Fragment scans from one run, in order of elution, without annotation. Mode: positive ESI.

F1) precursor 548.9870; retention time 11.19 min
# m/z,relative abundance
548.992,999
291.139,358
223.096,311
380.161,283
443.765,264
171.988,254
326.216,254
303.239,236
337.190,226
495.267,226
503.295,226
538.919,226
463.247,217
482.234,217
107.090,207
179.031,207
331.924,198
503.329,198
188.141,188
457.362,188
465.826,188
513.366,188
531.193,188
333.192,179
427.166,179
205.061,170
295.270,170
513.298,170

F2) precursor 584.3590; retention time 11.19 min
# m/z,relative abundance
584.367,999
563.363,250
385.186,183
199.221,148
221.148,137
504.189,130
177.115,126
133.088,108
390.194,86
363.185,83
544.376,83
417.754,81
344.238,75
539.347,73
340.191,67
549.548,67
293.106,65
430.262,65
145.121,62
571.355,62
165.089,59
345.248,59
439.189,59
89.062,56
485.212,56
543.143,56
142.119,54
297.029,54
504.200,54
520.258,54
549.325,54
305.238,51
476.938,51
502.210,51
503.155,51
197.194,48

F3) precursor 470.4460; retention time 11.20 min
# m/z,relative abundance
388.404,999
300.179,764
203.078,666
386.195,666
430.266,617
429.353,604
187.140,555
385.184,530
429.275,518
429.249,469
275.114,382
127.011,370
233.130,358
430.299,345
180.096,308
351.845,308
387.186,308
434.276,308
292.278,296
301.175,296
431.290,296
149.077,259
202.121,259
388.190,259
401.268,259
286.807,247
317.124,247
407.237,247
429.193,247
462.659,247
101.060,234
388.386,234
452.479,234
216.986,222
341.192,222
389.170,222

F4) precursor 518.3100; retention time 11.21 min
# m/z,relative abundance
395.131,999
397.124,288
489.905,288
506.500,259
219.214,237
301.176,237
369.097,208
467.818,201
243.120,194
293.179,187
495.741,187
195.137,180
117.087,172
195.105,172
214.948,172
388.113,172
389.202,172
437.102,158
170.058,151
339.055,151
107.086,144
241.124,144
303.212,144
457.953,144

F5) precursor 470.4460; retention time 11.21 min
# m/z,relative abundance
388.392,999
429.268,668
254.161,382
228.843,255
388.414,255
430.275,255
318.137,216
318.157,185
386.190,172
388.179,172
453.266,172
388.308,166
369.318,159
375.997,159
430.229,159
218.175,153
133.103,146
368.356,146
429.293,146
126.053,140
247.244,134
317.133,134
256.268,127
264.137,127
430.259,127
247.164,121
329.798,121
371.242,121
434.248,121
212.244,115
283.121,115
429.204,115
435.403,115

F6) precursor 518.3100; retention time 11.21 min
# m/z,relative abundance
397.128,999
265.259,630
395.129,601
267.134,514
395.975,456
388.106,388
208.960,349
115.961,320
153.104,271
431.310,262
357.907,252
241.155,242
381.241,242
395.146,242
402.302,242
496.079,242
166.090,233
284.997,233
444.317,233
273.133,223
446.398,223
468.143,213
90.973,204
418.239,204
285.103,194
361.798,194
434.234,194
450.224,194
487.312,194
135.083,175
422.211,175
472.305,175

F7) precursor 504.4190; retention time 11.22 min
# m/z,relative abundance
490.356,999
381.174,886
423.226,494
385.169,453
223.065,371
463.166,288
406.714,278
119.087,257
267.178,257
382.144,247
461.337,247
463.322,247
362.346,237
469.301,237
123.121,227
321.212,216
386.177,216
137.053,206
251.971,206
486.391,206

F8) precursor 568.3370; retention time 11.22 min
# m/z,relative abundance
548.686,999
568.340,821
189.120,489
259.189,330
470.128,319
465.370,300
217.050,280
349.157,280
436.263,260
323.162,250
344.029,250
405.260,250
147.100,230
353.233,230
534.374,230
495.301,220
187.111,210
318.187,210
444.810,210
141.128,200
205.141,200
472.308,200
249.114,190
398.156,190
140.068,180
220.134,180
252.196,180
270.143,180
309.126,180
363.336,180
449.256,180
553.949,180
554.010,180

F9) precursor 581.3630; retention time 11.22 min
# m/z,relative abundance
400.316,999
581.369,999
194.121,888
539.872,777
109.076,688
343.139,666
516.808,644
452.270,622
181.949,577
151.089,555
125.026,533
393.260,533
457.418,533
475.997,533
480.741,533
488.763,533
417.291,511
423.271,511
548.411,511
310.718,489
443.121,466
572.855,466
231.131,444
306.904,444
391.257,444
428.300,444
440.281,444
448.282,444

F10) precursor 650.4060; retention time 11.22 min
# m/z,relative abundance
650.404,999
350.285,101
350.357,91
628.692,87
641.733,83
575.220,81
237.084,75
573.182,65
353.248,61
306.178,59
349.250,59
509.431,49
520.255,49
153.107,47
333.221,47
385.186,47
610.150,45
611.221,45
440.414,43
447.126,43
481.651,43
514.220,43
590.327,43
639.415,43
194.116,41
357.082,41
371.165,39
133.086,38
317.228,38
372.221,36
481.294,36
492.218,36
607.368,36
646.908,36

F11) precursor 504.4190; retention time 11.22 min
# m/z,relative abundance
252.130,999
385.181,807
303.236,602
344.760,517
177.167,469
155.022,397
240.229,361
105.039,337
404.211,337
440.430,337
495.315,325
257.121,313
433.288,301
237.065,289
307.260,289
464.303,289
317.210,277
401.006,277
486.278,265
449.325,253
142.939,241
254.276,241
301.182,241
413.650,229
458.453,229
194.168,217
266.167,217

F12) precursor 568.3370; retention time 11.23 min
# m/z,relative abundance
397.933,999
154.079,650
395.191,639
527.197,627
563.437,604
375.752,488
486.216,476
319.233,383
554.330,372
421.302,349
233.123,314
478.199,314
401.156,290
134.065,279
205.088,279
254.171,279
412.977,279
495.822,279
524.181,279
291.194,267
411.232,267
524.341,267
525.213,267
404.252,255
421.685,244
525.241,244
538.477,244
552.478,244
218.937,232
404.237,232
408.107,232
462.937,232

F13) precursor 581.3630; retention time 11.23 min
# m/z,relative abundance
306.168,999
558.682,388
191.135,313
449.283,292
186.071,271
302.005,223
297.211,218
554.335,218
581.371,207
349.932,202
303.141,175
524.170,149
186.120,138
389.986,138
443.290,138
450.210,133
554.860,133
101.100,128
128.073,128
372.901,128
548.827,128
325.218,122
511.260,122
385.176,117
386.246,117
205.039,112
301.072,112
344.215,112
301.164,106
502.743,106
556.469,106

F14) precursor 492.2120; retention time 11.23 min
# m/z,relative abundance
224.944,999
410.266,552
365.216,528
377.246,471
323.035,317
293.236,276
252.138,244
278.190,244
347.171,219
115.072,203
229.154,203
433.330,203
224.193,195
329.139,195
393.133,195
201.165,187
314.212,179
281.159,171
291.165,171
447.302,171
115.991,162
282.065,162
369.206,162
405.299,162
192.143,154
203.091,154
211.090,154
219.059,154
225.944,154
331.126,154
117.089,146
147.114,146
157.115,146
369.099,146

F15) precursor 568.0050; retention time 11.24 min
# m/z,relative abundance
545.800,999
385.184,748
360.260,656
312.258,515
532.328,453
117.085,437
366.208,422
399.289,422
314.285,406
481.856,390
494.321,375
520.467,375
198.230,359
254.181,343
539.230,343
541.254,343
405.245,328
439.293,328
107.967,312
331.807,312
202.115,297
261.033,297
289.169,297
404.242,297
429.283,297
485.768,297
343.119,281
528.320,281

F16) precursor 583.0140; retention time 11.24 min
# m/z,relative abundance
89.067,999
302.071,727
438.089,654
297.810,599
329.271,581
548.152,472
266.163,436
415.040,418
452.272,400
540.403,400
161.115,382
255.231,382
372.230,382
378.706,382
261.142,363
289.974,363
414.173,363
543.141,363
119.075,345
383.382,345
406.668,345
577.606,345
103.055,327

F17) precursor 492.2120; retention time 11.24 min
# m/z,relative abundance
410.265,999
411.266,554
389.258,410
175.140,367
224.934,358
117.106,310
116.052,302
223.101,302
326.053,223
366.294,216
417.303,216
236.099,194
369.307,194
191.115,187
286.221,187
305.158,187
121.038,173
277.190,173
452.243,173
439.320,158
277.125,151
339.212,151
365.944,151
410.288,151
117.094,144
135.088,144
238.251,144
323.177,144
435.317,144
448.280,144
475.334,144
81.024,137
98.924,137
117.134,137
192.120,137
247.161,137

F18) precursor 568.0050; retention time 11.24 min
# m/z,relative abundance
568.012,999
146.006,330
425.250,322
486.221,299
159.144,283
416.903,243
474.331,228
206.133,220
315.293,204
188.050,196
353.970,188
402.394,188
483.376,181
117.077,173
231.056,165
237.174,165
398.273,165
442.343,165
527.193,165
115.077,157
341.023,157
348.021,157
385.187,157
405.825,157
437.348,157
551.383,157
136.105,149
220.941,149
345.858,149
394.052,149
524.375,149
264.889,141
379.358,141

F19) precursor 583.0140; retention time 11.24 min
# m/z,relative abundance
364.887,999
89.062,840
322.740,658
157.144,636
420.252,613
384.339,590
415.149,568
210.093,477
410.295,477
410.788,477
443.126,477
565.842,477
570.812,477
575.370,477
117.092,454
314.727,454
166.121,431
189.041,431
189.052,431
496.176,431
555.309,431
133.085,409
259.167,409

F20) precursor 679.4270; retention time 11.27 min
# m/z,relative abundance
318.306,999
402.240,812
639.385,734
321.250,687
226.946,624
540.369,531
579.225,531
414.910,515
636.338,515
635.382,500
522.873,437
620.339,437
632.468,437
639.351,390
363.272,375
531.086,375
633.433,359
654.938,359
119.093,344
597.959,344
87.042,328
273.193,328
399.199,328
360.919,312
375.216,312
575.154,312
643.340,312
233.173,297
291.226,297
297.185,297
444.317,297
676.017,297
117.098,281

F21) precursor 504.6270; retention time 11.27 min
# m/z,relative abundance
156.980,999
222.155,821
154.979,713
423.191,624
130.040,535
490.449,446
463.290,428
223.152,374
240.231,357
389.122,357
449.095,357
184.073,339
232.143,339
107.967,321
205.116,321
274.072,321
371.692,321
464.303,321
465.294,321
465.341,321

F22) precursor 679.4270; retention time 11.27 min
# m/z,relative abundance
177.113,999
565.164,577
638.223,421
659.397,421
393.689,409
662.432,397
133.085,385
446.925,373
463.169,349
335.210,325
500.687,325
576.424,313
595.361,313
331.134,301
59.050,289
501.250,289

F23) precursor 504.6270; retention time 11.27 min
# m/z,relative abundance
439.260,999
277.106,765
449.194,671
370.193,577
337.806,515
423.229,515
280.272,500
284.329,468
177.132,454
225.910,437
468.285,437
179.108,390
323.083,390
400.999,390
232.073,375
275.134,375
98.091,359
404.228,359
177.125,357
95.081,343
109.097,343
423.113,328
458.346,328
140.073,312
437.221,312
223.148,296
296.198,296
398.279,296
459.250,296
211.145,281

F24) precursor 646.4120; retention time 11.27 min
# m/z,relative abundance
486.778,999
446.098,847
211.136,825
355.103,804
271.131,717
415.274,695
544.191,630
466.255,608
214.154,564
232.114,564
175.138,543
638.908,543
399.197,521
613.388,521
525.966,478
629.532,478
624.406,456
143.102,434
346.160,434
443.143,434
477.281,434
531.467,434
590.376,434
629.312,434
117.090,413
318.987,413
335.043,413
447.272,413
461.265,413
472.320,413
334.730,391
384.246,391
433.229,391

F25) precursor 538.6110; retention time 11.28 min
# m/z,relative abundance
133.092,999
296.301,865
208.901,730
278.165,730
504.371,653
224.907,634
113.037,596
193.127,596
467.026,538
162.144,519
511.307,519
108.080,500
352.976,500
382.290,480
229.121,461
290.129,461
469.369,461
89.063,442
408.213,442
489.324,423
284.195,403
420.211,403
456.339,403
462.210,403
464.299,403
493.355,403
58.960,384
247.108,384
319.236,384
499.343,384
503.356,384

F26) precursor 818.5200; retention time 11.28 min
# m/z,relative abundance
818.509,999
151.093,343
217.091,343
635.410,174
539.472,163
117.093,142
567.878,137
783.426,127
311.172,116
638.420,116
89.058,111
694.065,111
798.046,105
291.114,100
525.266,100
553.060,100
594.372,95
674.913,95
722.978,95
739.498,95

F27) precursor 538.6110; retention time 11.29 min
# m/z,relative abundance
520.007,999
481.008,896
538.608,802
235.058,741
503.432,620
222.077,586
301.034,517
256.253,482
187.124,448
288.973,448
327.735,413
499.029,413
218.923,396
340.173,396
476.273,379
339.253,362
367.182,362
464.320,362
403.309,344
521.006,344
357.143,327
497.321,327
507.368,327
223.080,310
256.237,310
376.309,310
387.015,310

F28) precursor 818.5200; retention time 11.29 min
# m/z,relative abundance
818.521,999
447.664,110
744.349,81
595.179,75
742.443,73
565.141,71
600.289,68
614.029,68
773.461,64
595.325,62
701.469,62
103.079,60
528.781,58
779.039,58
537.114,54
708.490,52
754.406,52
644.728,50
375.181,48
741.343,46
773.931,46
337.168,41
594.969,39
616.774,39
256.027,37
474.196,37
636.273,37
742.272,37
762.339,37
779.796,37

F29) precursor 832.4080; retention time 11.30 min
# m/z,relative abundance
832.413,999
294.249,73
355.066,59
821.481,54
693.144,53
748.484,41
604.975,40
606.665,36
692.362,36
753.500,33
243.944,32
642.018,31
703.499,30
786.985,29
789.427,27
536.258,26
649.340,26
604.290,25
609.355,24
281.051,23
573.297,22
802.873,21
815.953,21
362.091,20
639.081,20
773.428,20
810.079,20
265.872,19
731.903,19
399.882,18
574.244,18
651.063,18
680.363,18

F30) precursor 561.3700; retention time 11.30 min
# m/z,relative abundance
561.367,999
119.093,992
151.102,340
208.084,340
439.804,311
309.236,272
510.410,272
516.183,263
512.441,243
155.111,233
361.791,224
191.035,214
415.167,214
458.305,214
352.092,204
551.597,204
117.108,195
147.124,195
173.115,195
478.969,195
503.151,195
559.348,195
322.909,185
203.157,175
284.272,175
341.146,175
449.348,175
526.343,175
539.312,175
541.369,175
542.331,175
549.531,175

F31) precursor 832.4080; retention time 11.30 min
# m/z,relative abundance
832.411,999
165.107,144
281.054,117
794.968,69
748.495,65
783.334,43
752.033,39
639.393,35
732.878,34
356.082,32
432.333,31
503.099,31
656.725,31
706.916,31
591.007,30
776.038,30
355.082,29
480.276,27
757.442,27
793.090,27
201.105,26
660.730,26
704.665,26
182.101,23
287.092,23
355.061,23
531.132,23
585.315,23
653.418,23
655.879,23
675.317,23
786.070,23
795.791,23
829.878,23

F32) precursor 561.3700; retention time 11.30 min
# m/z,relative abundance
275.089,999
507.305,734
543.438,734
445.793,673
393.233,632
268.303,611
195.080,591
399.763,591
545.550,571
488.246,530
525.308,530
80.947,489
297.116,489
304.990,489
381.268,489
439.121,489
502.272,489
366.904,448
437.311,448
499.608,428
544.401,428
435.306,408
439.795,408
479.753,408
210.146,387
233.123,387
329.070,387
435.717,387
140.076,367
209.092,367
324.257,367
347.186,367
544.455,367

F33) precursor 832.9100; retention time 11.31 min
# m/z,relative abundance
832.915,999
734.636,74
307.160,51
428.741,47
533.394,47
456.319,42
726.848,40
663.927,39
603.870,37
538.799,35
207.042,34
530.238,34
564.956,34
640.689,34
743.446,34
815.529,34
823.915,34
355.070,32
510.224,32
356.064,30
468.047,30
578.120,30
678.618,30
748.483,30
758.495,30

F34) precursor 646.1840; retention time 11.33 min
# m/z,relative abundance
239.248,999
424.152,974
386.260,949
613.418,924
562.956,824
470.756,799
510.256,749
584.988,674
152.072,649
177.109,649
629.455,649
436.248,624
515.210,624
117.053,599
296.948,599
379.208,599
333.206,574
380.890,549
422.860,549
596.354,549
629.508,549
128.953,500
286.906,500
305.207,500
315.183,500
360.111,500
611.476,500
387.238,474
429.262,474
448.896,474

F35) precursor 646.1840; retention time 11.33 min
# m/z,relative abundance
600.263,999
252.197,830
153.055,718
301.075,704
137.020,633
465.914,633
623.444,591
135.116,478
406.301,450
175.132,394
385.168,394
510.324,366
129.097,352
543.360,352
461.425,338
447.295,310
456.403,295
563.364,295
199.995,281
287.170,281
336.227,281
613.414,281
376.992,267
604.821,267
89.060,253
134.088,253
361.147,253

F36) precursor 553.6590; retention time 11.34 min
# m/z,relative abundance
210.154,999
311.146,984
342.234,777
433.177,523
436.417,492
329.261,460
136.997,444
517.413,428
433.347,412
546.023,412
535.316,396
324.294,381
519.339,381
185.107,365
407.164,349
497.258,349
303.128,333
316.139,333
513.346,333
107.964,317
327.149,317
360.252,317
384.165,317
421.255,317
490.389,317
69.075,301
105.066,301
246.229,301
365.994,301
385.183,301
393.719,301
434.773,301
445.275,301
182.112,286
191.139,286

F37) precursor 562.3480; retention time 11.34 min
# m/z,relative abundance
503.296,999
168.112,679
431.265,582
240.232,563
375.000,505
535.331,505
503.283,485
364.362,466
502.228,447
521.308,427
543.349,427
97.100,408
422.902,408
443.284,408
517.231,408
89.056,388
93.069,388
201.124,388
239.237,388
461.336,388
505.413,388
171.065,369
177.111,369
227.133,369
438.754,369
443.300,369
556.399,369
242.080,349
267.038,349
304.180,349
411.251,349
438.131,349
504.378,349

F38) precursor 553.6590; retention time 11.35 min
# m/z,relative abundance
309.288,999
175.096,899
513.248,660
133.087,639
518.240,619
250.182,520
486.014,520
103.080,500
196.098,500
301.152,480
367.187,480
442.988,480
437.263,460
324.174,440
332.797,440
365.100,440
195.133,420
243.018,420
512.354,420
519.262,420
209.117,400
264.850,400
371.253,400
483.065,400
490.305,400
501.247,400
536.304,400
536.550,400
453.228,380
514.221,380
97.102,360

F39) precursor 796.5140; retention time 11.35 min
# m/z,relative abundance
768.397,999
395.144,603
735.373,568
447.064,551
587.837,517
729.112,500
281.846,482
655.919,465
744.397,465
739.548,448
135.082,430
680.820,430
430.126,413
631.390,413
662.166,413
760.790,379
774.982,379
782.877,379
242.082,362
408.138,344
524.820,344
779.494,344
656.290,327
532.450,310
556.089,310
699.462,310
706.507,310
748.069,310

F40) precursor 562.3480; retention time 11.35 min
# m/z,relative abundance
281.213,999
526.277,703
169.088,459
327.165,448
265.019,408
95.088,285
388.254,285
378.381,255
464.341,255
518.296,245
545.446,245
521.309,234
451.459,214
475.390,214
517.210,214
227.165,204
156.039,194
159.082,194
223.111,194
503.297,194
534.345,194
544.648,194
203.101,183
287.052,183
402.989,183
433.334,183
434.226,183
439.815,183
481.797,183
538.802,183

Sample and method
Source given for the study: cover crops
Preparation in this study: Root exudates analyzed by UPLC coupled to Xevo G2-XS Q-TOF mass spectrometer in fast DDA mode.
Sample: material: root exudate
Data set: CoverCrop RootExudates LCMS/MS DDA
Repository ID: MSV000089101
